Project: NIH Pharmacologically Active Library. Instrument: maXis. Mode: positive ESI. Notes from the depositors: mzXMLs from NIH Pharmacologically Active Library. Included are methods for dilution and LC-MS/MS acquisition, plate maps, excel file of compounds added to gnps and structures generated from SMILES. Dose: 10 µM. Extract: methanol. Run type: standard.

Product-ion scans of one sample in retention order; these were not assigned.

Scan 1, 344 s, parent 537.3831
208.1119   75 / 234.9970   77 / 258.0316   98 / 258.0540   80 / 261.1486   98 / 267.0549   80 / 268.0576   80 / 283.1568   73 / 322.0071   86 / 323.0302   73 / 339.7899   79 / 355.0927   73 / 386.1851   100 / 534.3564   73

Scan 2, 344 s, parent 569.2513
233.0915   37 / 250.0583   59 / 258.0398   28 / 259.0543   63 / 260.0559   22 / 268.0656   50 / 269.0676   22 / 280.0806   55 / 289.1553   30 / 290.1564   31 / 303.0951   100 / 304.1016   29 / 305.1104   23 / 310.1063   27

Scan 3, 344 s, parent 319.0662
105.0682   8 / 139.0123   20 / 144.9622   6 / 148.0188   22 / 157.0227   30 / 165.0704   11 / 166.0264   42 / 175.0283   11 / 185.0028   5 / 206.1326   6 / 239.0662   8 / 258.0443   100 / 259.0460   17 / 267.0493   20

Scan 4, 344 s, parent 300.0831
119.0040   17 / 120.0223   17 / 139.0104   62 / 141.0115   19 / 148.0191   48 / 153.0719   18 / 157.0206   100 / 165.0702   27 / 166.0269   92 / 175.0375   32 / 181.0634   28 / 258.0423   65 / 260.0465   17 / 267.0446   65

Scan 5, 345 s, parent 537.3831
216.9823   12 / 242.1044   12 / 265.1460   15 / 296.1608   12 / 303.0821   12 / 303.1099   13 / 313.0381   15 / 321.0865   15 / 326.7320   16 / 369.1967   14 / 385.0910   19 / 438.1988   15 / 516.9787   13 / 537.3907   100

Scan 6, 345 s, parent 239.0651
52.0693   47 / 69.0684   53 / 94.0058   59 / 118.0420   47 / 129.0365   54 / 137.0234   49 / 156.0885   49 / 157.0224   48 / 165.0677   96 / 166.0277   100 / 168.0540   48 / 181.0662   48 / 183.0823   80 / 218.9305   48

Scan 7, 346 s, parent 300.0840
112.9915   28 / 131.0383   24 / 139.0074   36 / 146.0331   35 / 148.0121   39 / 157.9466   39 / 165.0704   30 / 166.0280   100 / 198.1362   28 / 200.8546   27 / 230.9416   32 / 250.0566   27 / 258.0470   93 / 267.0551   26

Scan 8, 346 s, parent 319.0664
110.9747   49 / 126.9538   49 / 141.9728   59 / 146.9558   50 / 150.0995   68 / 157.0174   100 / 160.8843   53 / 166.0289   98 / 173.0263   64 / 180.9966   50 / 216.9836   83 / 234.9982   97 / 241.0742   61 / 258.0408   84

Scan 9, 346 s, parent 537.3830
117.0943   9 / 144.0242   10 / 198.9683   8 / 251.0896   8 / 291.1464   8 / 304.0838   8 / 305.0598   8 / 323.0040   8 / 338.3857   10 / 385.1801   8 / 386.2003   8 / 410.8079   10 / 448.7645   10 / 537.3902   100

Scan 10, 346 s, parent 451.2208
171.8133   11 / 174.7924   13 / 187.1257   10 / 240.0951   12 / 281.0437   11 / 286.1149   15 / 286.9369   11 / 303.1093   10 / 335.3719   11 / 341.2206   12 / 397.4839   12 / 403.2027   14 / 420.3224   10 / 451.2264   100

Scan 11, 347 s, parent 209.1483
105.0707   76 / 109.0654   60 / 109.0945   36 / 121.0996   28 / 129.0272   29 / 131.0882   28 / 147.1172   33 / 149.0563   39 / 153.0150   26 / 154.0731   27 / 161.0987   27 / 179.1042   50 / 194.1324   29 / 209.1513   100

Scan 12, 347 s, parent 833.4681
75.0550   48 / 188.9161   38 / 198.9379   41 / 255.9732   58 / 289.2071   65 / 319.1736   48 / 320.2163   53 / 531.7949   40 / 537.3928   100 / 554.4072   38 / 577.3398   48 / 657.1439   39 / 685.1464   51 / 722.0471   39

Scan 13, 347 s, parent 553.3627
75.0102   54 / 115.9577   45 / 158.9710   64 / 175.9812   41 / 178.9695   40 / 210.0601   43 / 274.9674   49 / 303.0889   43 / 304.1046   44 / 313.1784   100 / 314.1830   55 / 327.9737   39 / 328.9116   47 / 538.2494   39

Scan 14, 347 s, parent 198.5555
106.9905   41 / 111.9949   27 / 119.0712   33 / 120.9376   27 / 138.9502   43 / 148.0167   100 / 156.9573   34 / 157.0221   50 / 166.0266   44 / 169.0744   31 / 170.0842   45 / 174.9681   36 / 178.1317   37 / 179.9400   48

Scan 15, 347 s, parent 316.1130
105.0701   27 / 126.9511   24 / 127.0071   24 / 128.9842   26 / 148.9116   26 / 162.9748   44 / 196.1070   24 / 213.0419   32 / 216.9814   100 / 227.0707   26 / 234.9916   53 / 260.0614   52 / 268.2627   29 / 279.1151   28

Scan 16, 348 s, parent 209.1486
114.1027   44 / 121.1084   45 / 122.9420   41 / 128.0636   40 / 141.9749   41 / 147.1158   61 / 150.1089   38 / 151.1132   38 / 158.1064   40 / 165.1267   42 / 179.1151   67 / 180.1083   38 / 193.1180   100 / 194.1315   73

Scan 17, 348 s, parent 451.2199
135.9964   65 / 188.0034   64 / 222.9922   47 / 243.1891   69 / 252.0208   84 / 275.9353   45 / 282.1125   100 / 285.1830   62 / 295.0275   55 / 309.1022   49 / 321.9745   62 / 352.1616   44 / 359.9092   65 / 448.2081   62

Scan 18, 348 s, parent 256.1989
105.0721   19 / 119.0885   21 / 129.1267   21 / 139.0517   20 / 157.0859   31 / 158.0906   31 / 169.9114   20 / 170.0967   20 / 171.1033   100 / 172.1106   52 / 184.1119   35 / 185.1163   49 / 196.1181   18 / 198.1269   39

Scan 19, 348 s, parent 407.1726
105.0721   56 / 110.9819   56 / 134.0628   58 / 140.9617   74 / 142.0722   58 / 150.1772   67 / 173.1045   74 / 243.1581   80 / 250.8751   67 / 267.9335   100 / 273.1100   59 / 292.9662   56 / 332.2590   58 / 397.7141   64

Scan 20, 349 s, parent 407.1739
104.0485   75 / 123.0768   72 / 131.0040   67 / 133.0658   70 / 147.0353   67 / 174.9953   67 / 175.0348   75 / 188.0609   67 / 203.0380   100 / 325.0608   85 / 335.2957   84 / 355.8469   75 / 392.3385   75 / 405.1197   70

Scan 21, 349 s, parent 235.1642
95.0526   22 / 105.0722   19 / 107.0508   17 / 119.0821   17 / 143.0847   18 / 161.0609   18 / 163.0739   26 / 163.9814   18 / 165.0946   18 / 179.1041   100 / 180.1024   26 / 211.0220   18 / 219.1387   33 / 219.1609   18

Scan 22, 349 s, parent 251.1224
63.0250   18 / 98.9862   23 / 103.0540   22 / 105.0700   33 / 123.0746   24 / 131.0838   22 / 133.0639   100 / 134.0654   22 / 136.0731   23 / 149.1061   20 / 151.1791   21 / 170.0050   24 / 175.1032   18 / 178.9982   24

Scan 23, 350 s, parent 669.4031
141.0871   89 / 177.0815   89 / 200.1020   93 / 235.1618   78 / 259.0525   91 / 287.1112   100 / 331.1635   80 / 338.1371   82 / 371.1464   93 / 407.1933   80 / 488.1610   82 / 534.8934   95 / 567.6111   89 / 603.0876   80

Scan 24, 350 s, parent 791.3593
135.0072   15 / 136.9219   12 / 219.1659   13 / 244.9275   11 / 260.0144   11 / 320.3555   13 / 366.1784   12 / 370.9317   13 / 407.1815   100 / 408.1870   42 / 535.3861   14 / 537.3888   21 / 630.7654   13 / 663.1123   13

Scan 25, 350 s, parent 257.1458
135.0951   32 / 145.0753   35 / 154.0732   38 / 157.0842   54 / 159.1017   35 / 171.1059   100 / 172.1083   35 / 184.1091   44 / 185.1300   27 / 200.9447   44 / 201.8683   48 / 212.0757   23 / 225.1584   30 / 244.1151   42

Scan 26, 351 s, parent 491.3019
142.9491   14 / 166.0755   16 / 226.9479   17 / 235.1709   14 / 246.1375   15 / 254.1425   14 / 256.8435   14 / 257.1498   100 / 258.1508   24 / 269.2221   16 / 311.1179   18 / 350.8595   14 / 360.9033   15 / 372.2323   14

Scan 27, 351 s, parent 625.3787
111.0407   88 / 140.0770   94 / 202.1116   84 / 230.1042   84 / 235.1654   92 / 259.1133   92 / 301.3310   100 / 325.8292   88 / 360.0417   88 / 365.1393   92 / 375.2143   90 / 419.2216   98 / 422.7582   92 / 481.9713   90

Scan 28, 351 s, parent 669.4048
118.0116   31 / 133.0597   24 / 168.8469   31 / 236.9936   26 / 245.1237   26 / 266.8694   27 / 300.9925   29 / 318.7437   27 / 374.0778   25 / 391.1802   24 / 405.1597   28 / 530.5246   29 / 537.3883   27 / 669.4112   100

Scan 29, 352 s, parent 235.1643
95.0506   25 / 107.0502   26 / 112.1339   34 / 119.0863   34 / 121.0601   31 / 133.0989   26 / 144.0934   30 / 147.0786   26 / 149.0951   31 / 149.1302   41 / 163.0827   25 / 179.1071   100 / 197.0278   33 / 219.1450   33

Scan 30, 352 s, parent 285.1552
91.0541   7 / 95.0495   15 / 104.0646   8 / 105.0664   12 / 108.0616   7 / 117.0254   6 / 117.0710   10 / 119.0869   10 / 129.0724   6 / 141.0126   9 / 147.1171   48 / 173.0347   100 / 174.0409   12 / 185.1203   9

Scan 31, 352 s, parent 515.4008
44.9004   29 / 89.0066   28 / 105.0007   62 / 115.0215   43 / 143.0171   100 / 144.0177   45 / 161.0269   29 / 162.0144   33 / 179.1034   38 / 217.9827   28 / 235.1754   44 / 273.9978   27 / 277.1831   26 / 307.1379   37

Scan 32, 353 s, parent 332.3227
91.0629   30 / 94.9633   27 / 163.1260   25 / 164.9921   26 / 166.9872   27 / 184.1211   28 / 201.0545   38 / 219.0411   78 / 223.0070   27 / 233.0450   26 / 240.2667   100 / 276.0939   27 / 311.2907   34 / 332.3271   62

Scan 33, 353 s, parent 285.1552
95.0497   44 / 97.0071   10 / 107.0841   11 / 107.9417   10 / 117.0707   16 / 141.0114   17 / 147.1158   26 / 161.1315   11 / 173.0354   100 / 173.0757   11 / 175.0899   11 / 182.0958   18 / 197.1089   10 / 212.1448   22

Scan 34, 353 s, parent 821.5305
307.1448   3 / 366.8868   2 / 369.2113   3 / 395.8112   2 / 451.4248   3 / 537.3921   100 / 538.3981   30 / 539.3937   17 / 540.3961   4

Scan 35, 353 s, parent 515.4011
89.0213   18 / 104.9967   15 / 106.0373   15 / 115.0189   40 / 119.9633   14 / 123.1209   16 / 137.9929   17 / 143.0163   100 / 145.0135   15 / 196.9413   18 / 250.8405   18 / 277.1414   15 / 313.2065   15 / 461.1566   16

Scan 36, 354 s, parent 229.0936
84.0905   71 / 123.1187   93 / 128.9639   75 / 147.1172   82 / 152.9584   93 / 157.0695   76 / 172.1082   73 / 184.1103   60 / 185.1113   80 / 186.0817   58 / 200.1074   100 / 219.0302   60

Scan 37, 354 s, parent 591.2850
191.0587   19 / 262.7332   29 / 273.1782   21 / 307.1412   100 / 307.8543   22 / 318.1432   19 / 328.6662   22 / 331.1172   20 / 353.1409   23 / 390.0627   20 / 410.3844   23 / 455.8081   22 / 493.0276   20 / 589.4061   19

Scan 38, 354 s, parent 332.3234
91.0572   23 / 121.0693   21 / 121.1062   17 / 123.0414   16 / 127.0127   20 / 132.0791   16 / 149.1021   18 / 154.0286   20 / 160.9774   18 / 171.9933   15 / 187.0148   19 / 219.0421   100 / 220.0429   30 / 240.2673   25

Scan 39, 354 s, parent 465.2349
132.9773   45 / 140.9783   39 / 180.9561   41 / 183.1098   46 / 200.9784   36 / 204.9909   44 / 295.1814   42 / 306.9470   46 / 331.1389   38 / 337.1969   38 / 353.1505   100 / 379.2073   39 / 389.1199   37 / 412.1847   48

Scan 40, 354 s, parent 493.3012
134.0744   42 / 147.1245   38 / 155.0753   100 / 182.9778   38 / 195.0965   38 / 202.0266   45 / 228.1217   41 / 241.7449   41 / 243.1316   39 / 273.0039   49 / 324.2250   44 / 383.1399   44 / 422.8685   38 / 491.2068   50

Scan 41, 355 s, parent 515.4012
91.0026   20 / 104.9994   22 / 115.0209   33 / 119.0146   17 / 133.0307   19 / 143.0140   100 / 145.0053   30 / 176.0103   20 / 178.9483   17 / 179.9668   21 / 223.1320   20 / 223.9653   18 / 290.0981   19 / 343.9223   19

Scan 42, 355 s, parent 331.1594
105.0763   30 / 109.0571   29 / 121.0633   38 / 127.0229   34 / 135.1136   28 / 149.0955   47 / 166.0860   36 / 178.9456   30 / 181.0981   26 / 187.0149   55 / 200.9418   29 / 219.0426   100 / 240.2813   27 / 241.2810   31

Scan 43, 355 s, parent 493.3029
176.0500   77 / 184.0942   71 / 188.0636   63 / 259.1036   60 / 283.2605   56 / 283.9073   63 / 311.0827   100 / 312.2176   60 / 318.8502   81 / 322.7288   61 / 359.8264   71 / 382.8946   79 / 404.4508   73 / 429.3314   63

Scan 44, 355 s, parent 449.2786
97.1011   16 / 127.0364   16 / 144.9646   17 / 155.0630   14 / 156.0709   13 / 199.0924   14 / 223.9742   13 / 225.8817   15 / 272.9514   14 / 309.2039   14 / 337.0106   14 / 376.2289   14 / 412.2616   15 / 449.2852   100

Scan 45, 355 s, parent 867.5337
153.0496   13 / 177.9433   14 / 352.1468   33 / 354.2378   13 / 358.1520   13 / 375.1641   13 / 386.1848   16 / 394.8734   16 / 448.8111   13 / 537.3923   100 / 538.2358   15 / 538.3879   50 / 619.8950   13 / 778.6578   15

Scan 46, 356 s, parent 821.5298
234.1251   17 / 256.8658   19 / 287.0146   17 / 401.1433   16 / 407.1813   18 / 459.1671   18 / 537.3879   100 / 538.4033   46 / 539.3658   18 / 539.4061   22 / 541.9084   38 / 573.4537   19 / 635.1317   26 / 675.8063   17

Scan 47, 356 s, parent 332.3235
91.0536   53 / 116.0521   45 / 178.9163   60 / 203.8612   53 / 219.0383   41 / 239.0601   43 / 240.2645   75 / 241.2840   50 / 245.1766   44 / 267.2108   41 / 271.1859   44 / 272.2152   47 / 286.2160   41 / 314.2081   100

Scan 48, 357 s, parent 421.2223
58.9178   60 / 95.0856   60 / 109.0946   54 / 146.9789   89 / 180.9643   71 / 216.1415   62 / 220.8488   67 / 271.9659   62 / 289.2616   53 / 295.0005   66 / 321.1414   100 / 322.1460   75 / 419.1827   76 / 421.2238   68

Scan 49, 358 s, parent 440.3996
102.0909   16 / 103.0907   7 / 123.1166   7 / 184.1700   7 / 208.0172   7 / 283.2628   64 / 284.2639   15 / 300.2864   20 / 301.2849   7 / 324.2719   7 / 340.3206   100 / 341.3223   24 / 342.3206   11 / 440.4008   15

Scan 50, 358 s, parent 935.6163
144.9335   4 / 146.9823   10 / 202.8367   6 / 236.7731   6 / 261.1325   5 / 321.1400   11 / 323.1618   5 / 419.1783   31 / 420.1837   10 / 421.2307   100 / 422.2337   28 / 423.2359   10 / 537.3906   10 / 538.4023   9

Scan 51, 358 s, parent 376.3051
75.9180   55 / 102.0919   100 / 107.0874   40 / 123.1134   45 / 152.0344   55 / 185.1165   46 / 202.1088   44 / 207.1053   43 / 215.0923   46 / 221.9564   39 / 250.8912   39 / 263.1595   50 / 311.2899   74 / 355.1827   59

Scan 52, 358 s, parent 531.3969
70.9351   49 / 106.0047   65 / 115.0274   58 / 142.8801   55 / 143.0131   100 / 144.9620   48 / 216.9740   59 / 259.1775   62 / 265.9489   49 / 300.9443   51 / 305.1623   55 / 384.9891   55 / 404.1789   49 / 527.9561   65

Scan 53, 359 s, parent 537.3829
118.8694   78 / 134.9818   69 / 216.1765   74 / 217.1316   69 / 221.1120   65 / 225.1614   90 / 344.0110   86 / 345.8705   67 / 352.7672   69 / 369.2015   100 / 388.9671   72 / 395.9818   74 / 493.3020   78 / 523.4244   67

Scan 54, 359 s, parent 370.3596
68.9807   3 / 78.0661   3 / 95.0604   3 / 100.1123   38 / 101.1158   6 / 115.9964   3 / 142.1587   100 / 143.1608   15 / 198.1275   3 / 202.1783   18 / 202.9841   3 / 203.1835   5 / 303.1372   3 / 368.2418   3

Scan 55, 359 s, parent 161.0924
106.0702   23 / 115.0547   35 / 116.0587   24 / 117.0678   32 / 121.0646   50 / 128.0624   50 / 131.0477   100 / 132.0540   27 / 133.1035   34 / 143.0562   30 / 143.0847   23 / 145.0654   62 / 146.0697   73 / 161.0903   25

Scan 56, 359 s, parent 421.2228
91.0516   49 / 130.8833   50 / 132.0380   59 / 145.0485   50 / 215.0455   49 / 218.9803   51 / 219.9947   54 / 221.0520   91 / 260.0240   54 / 267.1882   59 / 277.1768   58 / 295.0859   50 / 321.1457   100 / 358.2049   51

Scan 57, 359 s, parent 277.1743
123.0459   52 / 126.9564   37 / 129.0662   48 / 135.0766   53 / 137.8317   34 / 143.0844   45 / 149.0186   54 / 159.0772   40 / 159.1159   63 / 179.1067   98 / 181.0821   34 / 221.1207   79 / 235.1656   100 / 236.1753   62

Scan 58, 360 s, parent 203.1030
91.0531   17 / 105.0704   23 / 115.0521   19 / 121.0639   56 / 130.0058   16 / 131.0493   63 / 132.0571   17 / 133.1017   19 / 138.1286   16 / 144.0811   19 / 145.0651   58 / 146.0709   100 / 161.0975   34 / 162.0941   27

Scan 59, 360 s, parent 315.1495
109.0738   51 / 110.9736   100 / 123.0812   59 / 123.1166   51 / 124.9965   50 / 155.0383   56 / 198.9689   49 / 203.0011   58 / 205.0195   50 / 222.0275   53 / 227.0409   49 / 245.0365   57 / 249.0816   51 / 259.0556   80

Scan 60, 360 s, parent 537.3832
100.9893   4 / 105.0701   3 / 106.9967   3 / 123.0767   4 / 143.0132   4 / 160.0344   3 / 216.9855   3 / 234.9938   3 / 235.1799   4 / 253.0140   3 / 257.1210   3 / 263.0883   3 / 267.9597   3 / 537.3906   100
